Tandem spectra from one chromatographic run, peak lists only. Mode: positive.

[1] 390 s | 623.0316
strong (>30%): 540.0044 623.0307
medium (5-30%): 184.8569 284.7953 287.9327 331.9418 349.9478 351.9456 373.9559 393.9589 413.9687 415.9572 455.9819 475.9855 477.9858 541.0027 558.0146
weak (<5%): 289.9225 329.9459 333.9362 346.7755 352.9342

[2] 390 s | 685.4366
strong (>30%): 685.4404
medium (5-30%): 184.8593 346.7727 519.2530
weak (<5%): 162.8725 185.8596 226.8533 284.7954 285.7950 344.7688 446.7025 520.2577 553.3145 682.2652 683.4192

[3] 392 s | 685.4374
strong (>30%): 685.4391
medium (5-30%): 184.8566 346.7720 519.2578
weak (<5%): 82.8904 185.8607 244.9382 284.7950 302.8065 520.2538 683.4237

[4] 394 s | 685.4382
strong (>30%): 685.4380
medium (5-30%): 184.8583 346.7760 519.2565
weak (<5%): 120.9414 211.0683 284.7918 337.9550 347.7719 383.1573 439.0829 446.7017 508.6923 512.2238 520.2656 521.2628 683.4368

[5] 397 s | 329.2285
strong (>30%): 184.8577
medium (5-30%): 91.0056 104.9441 107.9223 186.9633 240.2474 327.3671 329.2254
weak (<5%): 185.8578 197.0492 246.9292

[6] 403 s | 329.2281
strong (>30%): 184.8576
medium (5-30%): 185.8572 186.8531 197.0473 327.3658
weak (<5%): 169.0597 186.1884 187.1921 202.8721

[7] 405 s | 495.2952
strong (>30%): 495.2952
medium (5-30%): 184.8564 413.2602
weak (<5%): 80.8932 107.9178 186.9656 188.9915 209.0488 337.0932 433.2431 441.2119 492.3273

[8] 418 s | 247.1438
strong (>30%): 124.0439
medium (5-30%): 82.8907 107.0145 107.9195 148.0487 165.0784 184.8571 185.8557
weak (<5%): 125.0459

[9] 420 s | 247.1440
strong (>30%): 124.0440 148.0497
medium (5-30%): 80.8938 83.0054 107.9200 165.0799 166.9735 184.8580 185.8585

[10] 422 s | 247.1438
strong (>30%): 124.0440 148.0482 184.8572
medium (5-30%): 65.9752 80.8944 83.0075 107.0118 107.9205 125.0464 165.0804 185.8558

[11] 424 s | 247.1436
strong (>30%): 124.0443
medium (5-30%): 82.8913 104.9443 107.0133 107.9219 125.0485 148.0485 149.0514 165.0783 166.9749 184.8575
weak (<5%): 168.0423

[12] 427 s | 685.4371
strong (>30%): 685.4365
weak (<5%): 104.9441 107.9209 184.8565 265.0913 266.8663 284.7941 346.7820 443.2177 519.2581 520.2572

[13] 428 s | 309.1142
strong (>30%): 309.1153
medium (5-30%): 97.0285 181.0514 184.8542 249.0880 251.0638

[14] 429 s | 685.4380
strong (>30%): 685.4383
weak (<5%): 184.8585 346.7774 446.7211 519.2559 520.2604

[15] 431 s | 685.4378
strong (>30%): 685.4387
weak (<5%): 184.8555 186.9623 346.7751 446.7109 519.2590 520.2631 683.4326

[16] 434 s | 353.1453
strong (>30%): 104.9441 184.8567 186.9651 353.1451
medium (5-30%): 107.9208 172.9443 193.0530 209.0436 211.0727 221.0861 223.0656 237.0866 293.1511 351.1635

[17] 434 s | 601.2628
strong (>30%): 519.2578 520.2608
medium (5-30%): 104.9453 184.8568 186.9646 266.8737 521.2674 599.5115
weak (<5%): 80.8931 121.0224 132.9477 162.8725 175.0040 227.0737 337.0930 369.7907

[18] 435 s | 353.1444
strong (>30%): 104.9451 186.9641
medium (5-30%): 107.9191 172.9471 184.8552 190.9381 277.1212 351.1624 353.1447
weak (<5%): 185.8592 190.9995

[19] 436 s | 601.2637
strong (>30%): 519.2582 520.2598
medium (5-30%): 104.9442 184.8580 186.9642 284.7944 521.2673
weak (<5%): 107.9185 128.9065 182.8601 185.8566 196.9718 226.8517 262.8427 266.8710 268.9761 285.7937 346.7719 369.7832 519.3292 599.4240 599.5120

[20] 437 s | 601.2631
strong (>30%): 519.2572
medium (5-30%): 184.8562 520.2634
weak (<5%): 100.0070 104.9447 209.0547 253.0829 268.8719 284.7900 337.0877 346.7713 521.2706 579.9168 599.5008

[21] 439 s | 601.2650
strong (>30%): 519.2587 520.2625
medium (5-30%): 184.8554
weak (<5%): 71.9261 104.9450 107.9186 132.9480 134.9624 162.0141 176.0337 181.0464 182.8637 185.8571 266.8717 268.9785 284.7962 322.9639 521.2725 599.4673 599.5212

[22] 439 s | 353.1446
strong (>30%): 104.9448 186.9668 353.1441
medium (5-30%): 105.9487 107.9209 123.0004 179.0336 184.8567 185.8592 186.8529 186.9268 191.0057 209.0530 221.0916 351.1996

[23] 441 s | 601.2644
strong (>30%): 519.2568 520.2610
medium (5-30%): 104.9446 184.8584 186.9642 521.2659
weak (<5%): 90.9217 242.8269 266.8710 268.9763 284.8022 295.1293 318.9760 342.1811 343.2060 373.2160 598.3235 599.3374 599.4157 599.4946

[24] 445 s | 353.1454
strong (>30%): 104.9455 186.9640
medium (5-30%): 107.9224 184.8573 265.1204 268.9756 295.1293 351.1689 353.1445
weak (<5%): 129.0148 249.1232

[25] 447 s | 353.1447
strong (>30%): 104.9447 186.9644
medium (5-30%): 105.9470 184.8562 186.8558 351.2007 353.1451
weak (<5%): 122.9957 175.0002 230.1169 237.0904 293.1126

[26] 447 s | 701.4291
strong (>30%): 701.4337
medium (5-30%): 165.0522 184.8573 186.9640 187.9769 191.0001 247.0745 266.8715 366.8039 384.7758 403.1522 459.2016 479.2031 519.2578 520.2618 698.4911 698.9972 699.4130 699.4813
weak (<5%): 159.0032 196.9630 304.9640

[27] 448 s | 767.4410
strong (>30%): 685.4369 686.4427
medium (5-30%): 102.0797 519.2558 520.2593 687.4532
weak (<5%): 104.9453 175.0019 184.8597 186.9669 244.9311 268.9759 346.7718 688.4402 703.4527 765.5449

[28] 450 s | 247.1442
strong (>30%): 124.0441
medium (5-30%): 80.8913 83.0052 104.9450 107.0115 125.0495 148.0487 165.0799 184.8554

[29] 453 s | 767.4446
strong (>30%): 685.4362 686.4417
medium (5-30%): 519.2562 520.2593 687.4437
weak (<5%): 102.0817 104.9442 107.9194 162.0102 184.8554 202.9444 218.9767 244.9331 251.1023 266.8734 268.9770 498.9527 765.4076 765.5074

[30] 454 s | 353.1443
strong (>30%): 104.9440 353.1450
medium (5-30%): 107.9210 160.9816 184.8622 186.9647 191.0367 204.8871 221.0912 222.0970 351.1671
weak (<5%): 105.9496 268.9760 351.2029

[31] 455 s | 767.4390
strong (>30%): 685.4364 686.4417
medium (5-30%): 519.2544 687.4321 765.4199
weak (<5%): 102.0797 104.9437 184.8581 255.1004 284.7943 311.1302 351.1657 520.2598 683.2597 688.4451 765.5426

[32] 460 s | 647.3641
strong (>30%): 647.3652
medium (5-30%): 184.8567
weak (<5%): 104.9464 107.9204 132.9496 162.0162 186.9653 193.0499 209.9109 323.1458 332.1773 337.0919 485.2253 519.2588 585.5153 587.5488 588.5517 644.4703 645.3564 645.5052

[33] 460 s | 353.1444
strong (>30%): 104.9447
medium (5-30%): 107.9200 122.9983 184.8573 186.9630 189.0233 230.1175 268.9771 351.1654 351.2004 353.1442
weak (<5%): 132.9464 165.0537 237.0802 351.1258

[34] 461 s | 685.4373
strong (>30%): 685.4377
weak (<5%): 184.8593 519.2568 520.2605 647.3658 648.3667

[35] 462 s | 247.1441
strong (>30%): 124.0435
medium (5-30%): 82.8903 104.9428 107.0141 125.0459 148.0476 165.0827 166.9711 184.8587

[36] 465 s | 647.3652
strong (>30%): 647.3645
weak (<5%): 104.9435 132.9461 160.9798 176.0308 184.8569 251.1101 301.1572 323.1365 337.0932 587.5446 588.5568 608.4182 609.4399 645.4791 645.5127

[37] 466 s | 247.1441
strong (>30%): 124.0436 148.0494
medium (5-30%): 80.8929 82.8903 104.9419 125.0481 165.0792 166.9766 184.8599

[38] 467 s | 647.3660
strong (>30%): 647.3653
medium (5-30%): 608.4258
weak (<5%): 104.9476 176.0329 184.8560 186.9629 228.9583 237.0871 255.0984 268.9799 299.1019 323.1428 337.0959 337.9522 346.7792 559.5170 587.5540 609.4252 645.5085

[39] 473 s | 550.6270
strong (>30%): 550.6252
medium (5-30%): 104.9446
weak (<5%): 122.9968 137.0172 163.0369 184.8602 186.9659 235.0673 298.3302 321.1495 445.3560 491.2121 548.6120

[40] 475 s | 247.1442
strong (>30%): 124.0433
medium (5-30%): 148.0481 164.0088 166.9740 184.8600

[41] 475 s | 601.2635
strong (>30%): 519.2573 520.2576
medium (5-30%): 184.8564 186.9644 521.2646
weak (<5%): 80.8928 104.9442 107.9214 122.9992 134.9635 177.0556 181.0552 193.0513 237.1246 268.9782 269.8386 273.1275 279.0975 312.1385 517.0275 518.9861 545.3713

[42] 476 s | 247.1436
strong (>30%): 124.0429 148.0485
medium (5-30%): 80.8929 83.0083 104.9446 165.0779 166.9751 184.8573

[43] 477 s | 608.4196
strong (>30%): 608.4206
medium (5-30%): 162.0156 186.9641 237.0836
weak (<5%): 64.9185 104.9444 159.0029 176.0332 184.8549 197.0482 245.0942 254.9592 267.1013 284.7913 293.1230 357.1728 361.2083 379.1966 527.4301 605.3344 605.4212 606.4142

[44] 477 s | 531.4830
strong (>30%): 531.4814
medium (5-30%): 104.9441 107.9198 184.8578 186.9659 268.9793 529.4514
weak (<5%): 122.9969 132.9461 162.0128 172.9471 177.0573 209.9154 255.1002 267.0971 287.1394 295.1008 337.0824 365.1229 369.2085

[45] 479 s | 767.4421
strong (>30%): 685.4359 686.4399
medium (5-30%): 102.0792 519.2549 687.4462
weak (<5%): 103.0838 104.9440 162.0140 186.9656 196.9641 197.9511 244.9309 268.9796 269.0997 367.1644 608.4185 688.4525 703.4434 765.4261

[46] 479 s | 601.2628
strong (>30%): 519.2557
medium (5-30%): 104.9451 186.9611 520.2618 521.2577 599.5410
weak (<5%): 90.9244 156.9599 174.9999 184.8560 209.0509 223.0661 237.0868 266.8712 271.9511 277.1194 295.1287 437.2061 545.3790 599.3491 599.4167 599.4704

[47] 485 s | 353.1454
strong (>30%): 104.9443 186.9648
medium (5-30%): 122.9984 184.8580 221.0883 268.9790 293.1611 351.1638 351.1956 353.1454
weak (<5%): 124.9767 184.9482 279.1032 291.1389 293.1241 295.1320

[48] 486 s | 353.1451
strong (>30%): 104.9442 186.9644
medium (5-30%): 107.9190 122.9958 184.8583 190.9964 223.0623 268.9758 293.1177 293.1498 351.1632 353.1427
weak (<5%): 207.1044 273.0498 351.2043

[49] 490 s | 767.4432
strong (>30%): 685.4370 686.4417
medium (5-30%): 102.0775 186.9618 687.4408
weak (<5%): 104.9441 176.0359 268.9773 519.2512 683.4247 688.4430 765.4116

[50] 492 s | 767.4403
strong (>30%): 685.4370 686.4391
medium (5-30%): 687.4388
weak (<5%): 102.0779 104.9446 186.9656 235.1098 250.8732 268.9801 519.2661 520.2630 688.4548 765.5132 767.4346

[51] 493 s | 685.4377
strong (>30%): 685.4375

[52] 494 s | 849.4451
strong (>30%): 685.4363 686.4413
medium (5-30%): 104.9443 687.4442
weak (<5%): 186.9637 688.4438

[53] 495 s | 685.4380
strong (>30%): 685.4379

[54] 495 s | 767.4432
strong (>30%): 685.4379 686.4411
medium (5-30%): 687.4433
weak (<5%): 102.0788 688.4442

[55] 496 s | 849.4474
strong (>30%): 685.4370 686.4417
medium (5-30%): 687.4426
weak (<5%): 104.9451 186.9648 688.4437 703.4539

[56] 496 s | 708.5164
strong (>30%): 495.2622 551.3262 552.3301 607.3909 608.3965 663.4553 664.4588
medium (5-30%): 439.1912 496.2657 497.2572 609.3909 665.4540
weak (<5%): 122.9981 307.1033 363.1580 365.1419 383.1294 440.1986 553.3260 554.3306 705.3851 708.5140

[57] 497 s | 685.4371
strong (>30%): 685.4371

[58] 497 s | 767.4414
strong (>30%): 685.4371 686.4402
medium (5-30%): 687.4448
weak (<5%): 102.0791 104.9445 688.4463

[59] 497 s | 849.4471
strong (>30%): 685.4362 686.4408
medium (5-30%): 687.4421
weak (<5%): 104.9456 186.9655 688.4365 703.4592

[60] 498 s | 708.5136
strong (>30%): 495.2609 551.3274 552.3278 607.3904 608.3915 663.4543
medium (5-30%): 439.1949 440.2000 496.2661 497.2683 609.4042 664.4595
weak (<5%): 104.9436 176.0360 196.9612 343.2151 363.1630 553.3288 665.4605 666.4684 705.4374 708.5195

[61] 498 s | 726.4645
strong (>30%): 685.4370 686.4403
medium (5-30%): 687.4437
weak (<5%): 688.4479

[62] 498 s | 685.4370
strong (>30%): 685.4370

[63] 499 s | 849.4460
strong (>30%): 685.4371 686.4404
medium (5-30%): 687.4462
weak (<5%): 104.9455 186.9629 688.4460 703.4531

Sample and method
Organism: Bacteroides thetaiotaomicron
Mass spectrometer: impact HD
Sample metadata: time: 48 h; extract: 50% methanol-water; treatment: no supplement (control); medium: diluted BHI; setting: anaerobic; strain: VPI-5482
Data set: Human Gut Bacteria Pilot Biotransformation
Tags: Anaerobic bacteria, human gut microbiome
